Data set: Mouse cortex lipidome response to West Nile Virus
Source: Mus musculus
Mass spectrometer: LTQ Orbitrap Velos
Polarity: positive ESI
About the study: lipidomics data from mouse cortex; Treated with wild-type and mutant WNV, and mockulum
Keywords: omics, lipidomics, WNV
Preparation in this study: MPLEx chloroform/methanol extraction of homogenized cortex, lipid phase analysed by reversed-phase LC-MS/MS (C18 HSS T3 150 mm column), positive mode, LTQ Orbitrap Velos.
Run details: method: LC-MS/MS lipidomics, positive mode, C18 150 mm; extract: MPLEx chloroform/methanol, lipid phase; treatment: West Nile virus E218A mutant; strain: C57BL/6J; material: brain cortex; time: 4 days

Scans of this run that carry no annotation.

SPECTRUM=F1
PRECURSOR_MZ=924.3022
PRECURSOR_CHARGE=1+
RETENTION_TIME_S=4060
m/z	int
149.0444	875
151.0413	201
167.0548	227
221.0836	1000
222.0844	399
223.0804	506
225.0422	900
226.0425	291
227.0381	364
239.0939	439
240.0955	143
241.0910	248
281.0503	232
283.0478	192
295.1029	145
299.0605	282
300.0615	169
301.0579	299

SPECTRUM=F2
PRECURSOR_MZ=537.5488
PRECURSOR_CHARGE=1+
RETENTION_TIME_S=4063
m/z	int
223.0964	36
236.2257	46
355.4209	74
361.1785	46
365.3653	34
375.0952	36
403.4098	61
407.3080	55
447.4678	86
450.3442	35
461.7728	34
462.5600	90
464.6946	36
469.5734	43
478.2269	53
481.4227	68
495.5332	49
537.5429	1000

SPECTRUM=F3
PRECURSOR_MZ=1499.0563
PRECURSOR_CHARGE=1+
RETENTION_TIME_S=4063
m/z	int
137.8427	64
179.8257	73
256.9572	129
274.9682	1000
275.9709	84
278.9404	192
296.9503	99
300.6783	67
376.8918	87
451.6518	70
460.7455	74
469.6658	62
601.5285	70
735.6467	72
1101.7042	66
1236.4076	70
1298.4103	169
1403.1825	132

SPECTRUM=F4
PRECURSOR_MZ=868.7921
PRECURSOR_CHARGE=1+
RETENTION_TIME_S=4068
m/z	int
474.7264	255
475.3677	389
539.3636	231
571.3055	274
605.3719	349
656.8311	187
661.6545	192
685.6084	612
699.1309	549
771.3939	382
781.4556	425
809.1195	307
812.4496	433
832.8741	222
850.2885	275
850.9133	508
851.9082	1000
860.1290	533

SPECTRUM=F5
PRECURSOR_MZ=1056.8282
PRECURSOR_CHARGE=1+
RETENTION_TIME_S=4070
m/z	int
453.4297	86
504.4338	366
649.3858	86
770.9198	120
774.6763	191
792.6958	721
873.8251	82
913.1265	95
961.0613	117
974.1676	84
980.9919	88
996.8755	187
997.8750	571
1004.8798	82
1008.8275	78
1012.3948	121
1039.0664	1000
1040.0754	257

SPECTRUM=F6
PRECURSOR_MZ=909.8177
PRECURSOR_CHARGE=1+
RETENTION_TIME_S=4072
m/z	int
345.1014	18
567.4147	25
600.7013	30
649.7947	34
656.9839	23
827.7146	27
847.0220	23
849.6997	19
850.8328	58
861.9412	20
864.7864	24
879.6128	40
880.9357	28
881.6327	30
882.7222	26
891.9436	130
892.9623	49
909.8296	1000

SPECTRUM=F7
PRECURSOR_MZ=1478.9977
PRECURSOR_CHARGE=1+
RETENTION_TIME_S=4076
m/z	int
93.0698	21
95.0855	50
109.1007	39
121.1009	45
135.1165	29
176.9916	38
256.9577	105
265.2517	67
274.9686	1000
275.9718	45
577.5141	42
578.5190	41
601.5170	204
602.5205	125
603.5333	195
604.5357	154
628.5402	26
1297.4314	42

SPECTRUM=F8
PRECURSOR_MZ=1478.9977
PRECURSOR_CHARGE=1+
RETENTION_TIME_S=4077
m/z	int
577.4729	71
601.5063	347
602.6326	116
603.5688	321
604.5570	134
627.6301	61
851.4913	216
852.6178	62
857.4828	55
873.3912	57
874.8297	84
875.5099	1000
876.5315	413
877.5249	943
878.4960	319
900.6033	58
901.5736	224
902.5499	91

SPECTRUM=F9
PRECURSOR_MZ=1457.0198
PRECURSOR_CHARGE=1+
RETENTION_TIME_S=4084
m/z	int
577.5223	144
578.6007	195
579.6516	197
605.7217	365
606.6785	328
831.6866	79
851.5681	348
852.4780	633
853.5312	537
854.6858	709
877.6709	163
878.5669	279
879.6069	941
880.5175	1000
881.6615	688
1174.2368	170
1397.4684	80
1440.1510	107

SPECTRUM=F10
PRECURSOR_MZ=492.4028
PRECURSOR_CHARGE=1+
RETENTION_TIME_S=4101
m/z	int
123.0673	419
169.0441	249
209.1851	126
275.0024	437
284.3221	180
379.2904	383
402.4240	354
407.3523	355
437.2520	205
438.4694	1000
450.3741	462
474.6945	285
475.4308	208

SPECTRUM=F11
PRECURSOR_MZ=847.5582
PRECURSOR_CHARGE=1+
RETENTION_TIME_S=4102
m/z	int
311.1329	91
339.2643	147
367.3533	241
381.3679	169
395.4711	309
409.4110	346
421.2570	96
423.4671	1000
451.4852	516
479.5278	113
563.5449	148
590.5083	102
591.4396	125
595.3051	215
729.7798	136
749.6842	149
775.7539	100
829.9893	105

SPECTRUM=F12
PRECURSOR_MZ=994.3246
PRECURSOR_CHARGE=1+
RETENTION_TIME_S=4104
m/z	int
147.0653	24
149.0444	601
167.0549	147
207.0312	42
209.0108	69
221.0836	1000
225.0422	805
227.0212	40
239.0941	477
281.0503	324
285.0088	57
295.1021	212
299.0607	425
313.1131	38
355.0689	116
359.0274	35
369.1208	58

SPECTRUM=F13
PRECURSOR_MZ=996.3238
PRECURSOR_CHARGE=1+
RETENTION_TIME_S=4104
m/z	int
149.0445	684
167.0549	155
221.0837	1000
222.0841	223
223.0800	159
225.0423	799
226.0420	192
227.0372	130
239.0942	472
240.0948	98
241.0911	70
281.0503	282
282.0511	77
295.1023	184
299.0609	379
300.0609	124
301.0580	99
355.0690	103

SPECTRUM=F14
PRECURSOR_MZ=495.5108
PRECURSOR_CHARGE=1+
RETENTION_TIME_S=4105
m/z	int
215.2130	211
223.2182	172
229.2732	237
243.2689	273
257.2809	268
265.2634	188
271.2618	290
285.3304	299
299.2408	468
313.2919	361
327.3925	482
355.3492	529
369.3778	355
383.3912	413
397.4441	474
411.4916	303
425.5183	281
439.2387	1000

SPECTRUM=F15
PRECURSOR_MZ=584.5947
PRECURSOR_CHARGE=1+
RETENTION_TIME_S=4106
m/z	int
261.1857	735
265.2733	803
298.2167	379
326.3630	350
385.4475	548
396.2014	613
403.2773	389
408.4542	479
418.4408	784
440.5357	499
452.1189	412
476.5213	754
502.5984	405
521.4301	395
524.2126	469
565.7023	586
567.0626	1000
574.7452	800

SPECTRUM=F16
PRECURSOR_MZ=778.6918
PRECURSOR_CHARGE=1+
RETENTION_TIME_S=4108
m/z	int
168.0732	289
264.2408	452
395.1685	178
493.6580	261
508.6636	523
519.3672	185
524.4279	239
598.6874	480
640.6389	303
660.7040	306
671.8220	240
675.6123	207
680.5359	185
698.6876	158
706.7981	161
735.5781	408
744.4503	626
760.6136	1000

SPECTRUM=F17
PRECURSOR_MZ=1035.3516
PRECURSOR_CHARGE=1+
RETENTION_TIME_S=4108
m/z	int
408.4496	161
409.1235	540
521.3015	219
627.8382	246
635.4528	187
705.5104	167
730.5559	197
750.4583	429
770.7263	191
976.8756	267
979.0842	143
989.0286	125
998.9391	249
1002.0385	217
1007.6046	142
1016.9438	1000
1017.9379	480
1032.8927	146

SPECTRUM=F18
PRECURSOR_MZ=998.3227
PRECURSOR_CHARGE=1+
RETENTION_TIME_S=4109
m/z	int
149.0445	762
150.0435	145
151.0414	226
221.0838	1000
222.0841	408
223.0800	397
225.0425	920
226.0423	352
227.0385	312
239.0942	466
240.0954	196
241.0910	214
281.0505	233
283.0484	145
295.1028	154
299.0615	318
300.0612	195
301.0583	250

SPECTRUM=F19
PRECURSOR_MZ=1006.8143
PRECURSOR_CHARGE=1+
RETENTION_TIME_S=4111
m/z	int
479.6583	321
532.6332	479
537.4009	216
565.5840	221
698.9667	706
755.2480	274
768.5995	194
779.7220	245
818.0194	198
883.7697	187
906.8601	268
907.7898	606
944.7029	306
951.7106	253
979.6122	237
988.0490	609
989.0785	1000
990.0696	553

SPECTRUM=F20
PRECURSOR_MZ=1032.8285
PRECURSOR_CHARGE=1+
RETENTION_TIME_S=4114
m/z	int
504.3166	97
612.8395	104
613.6744	242
614.8596	74
652.6233	84
703.4857	136
704.5139	70
750.3667	86
768.6107	134
793.7271	131
848.8004	203
969.0569	82
971.9160	196
972.7993	1000
973.8964	327
995.9927	102
1014.0371	217
1015.0409	230

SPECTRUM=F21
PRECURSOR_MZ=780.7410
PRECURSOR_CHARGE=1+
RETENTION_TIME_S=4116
m/z	int
264.2625	80
500.5706	22
542.3237	31
600.6529	226
602.7593	19
618.7701	71
639.4603	35
668.9337	27
735.8966	9
738.7319	28
762.7623	114
775.5299	15
780.7493	1000

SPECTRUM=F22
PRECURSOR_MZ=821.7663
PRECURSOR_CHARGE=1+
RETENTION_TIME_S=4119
m/z	int
101.8791	212
106.9661	220
112.9118	232
184.0734	1000
202.1287	253
276.7881	242
446.5149	237
480.5305	255
567.4474	326
680.1417	262
779.2042	237
785.7000	444

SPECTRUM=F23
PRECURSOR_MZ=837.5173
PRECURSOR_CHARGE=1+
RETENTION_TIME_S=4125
m/z	int
334.3627	30
339.9963	124
341.1874	48
445.5239	188
446.4817	505
463.4882	288
464.4880	1000
653.5938	239
761.5957	91
791.6327	179
819.1506	25
820.3994	73
821.4701	360

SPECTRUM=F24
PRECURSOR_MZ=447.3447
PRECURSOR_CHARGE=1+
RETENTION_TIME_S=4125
m/z	int
141.1069	453
149.1033	23
289.0645	1000
289.8122	31
307.1985	199
429.3561	116

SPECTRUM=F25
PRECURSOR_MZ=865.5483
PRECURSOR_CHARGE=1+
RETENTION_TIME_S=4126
m/z	int
221.0869	173
311.1063	143
458.5120	173
481.5547	524
487.4448	242
570.4807	550
602.8604	214
604.6560	209
663.7712	427
732.0542	659
741.8711	272
768.6926	464
783.5457	314
786.2070	144
793.7943	1000
824.1044	320
837.0432	456
847.0190	487

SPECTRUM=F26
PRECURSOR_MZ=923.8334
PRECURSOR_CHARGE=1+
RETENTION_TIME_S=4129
m/z	int
95.0855	948
109.1009	615
154.0689	356
184.0734	980
235.1296	408
274.9698	847
351.2323	330
436.8389	354
573.4786	404
594.5859	409
595.4681	966
643.4674	452
647.5034	531
666.1795	404
669.4827	1000
835.8481	447
884.1968	485
905.8770	394

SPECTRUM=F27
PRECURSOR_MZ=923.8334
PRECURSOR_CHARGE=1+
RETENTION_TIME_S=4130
m/z	int
347.1844	158
460.0782	157
595.6322	995
617.5216	124
619.6552	546
641.6317	238
643.5746	906
649.6803	228
669.5728	1000
671.4476	185
695.7080	185
772.1107	144
836.1602	241
838.8735	149
840.6935	123
904.9030	400
905.9849	293
906.8857	209

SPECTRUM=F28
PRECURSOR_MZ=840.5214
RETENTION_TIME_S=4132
m/z	int
208.0846	97
341.8970	105
445.9819	258
459.4153	61
463.7213	180
465.6695	271
652.6680	72
655.6732	1000
656.3858	81
699.6376	118
742.5869	67
753.6093	145
755.7433	60
763.5415	105
793.6682	165
794.3212	61
821.9209	194
823.4681	299

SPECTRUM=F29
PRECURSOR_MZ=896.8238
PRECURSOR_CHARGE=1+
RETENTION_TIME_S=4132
m/z	int
207.9623	468
494.0801	292
535.7626	315
601.7354	283
615.4356	607
623.6703	346
711.4553	590
713.6310	437
749.7360	337
809.4858	722
811.7600	1000
836.5753	458
837.7413	652
860.0219	301
863.9824	387
879.2422	842
879.9464	980
894.7858	289

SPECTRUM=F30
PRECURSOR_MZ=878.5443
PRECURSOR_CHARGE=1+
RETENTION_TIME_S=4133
m/z	int
274.8658	74
378.9116	84
453.3734	108
459.0879	89
479.5658	83
513.3779	81
539.7052	69
578.0366	76
597.6019	238
604.6005	1000
607.4460	104
651.8521	151
710.3361	113
781.7839	81
790.0099	94
797.8325	122
849.9219	71
860.8357	168
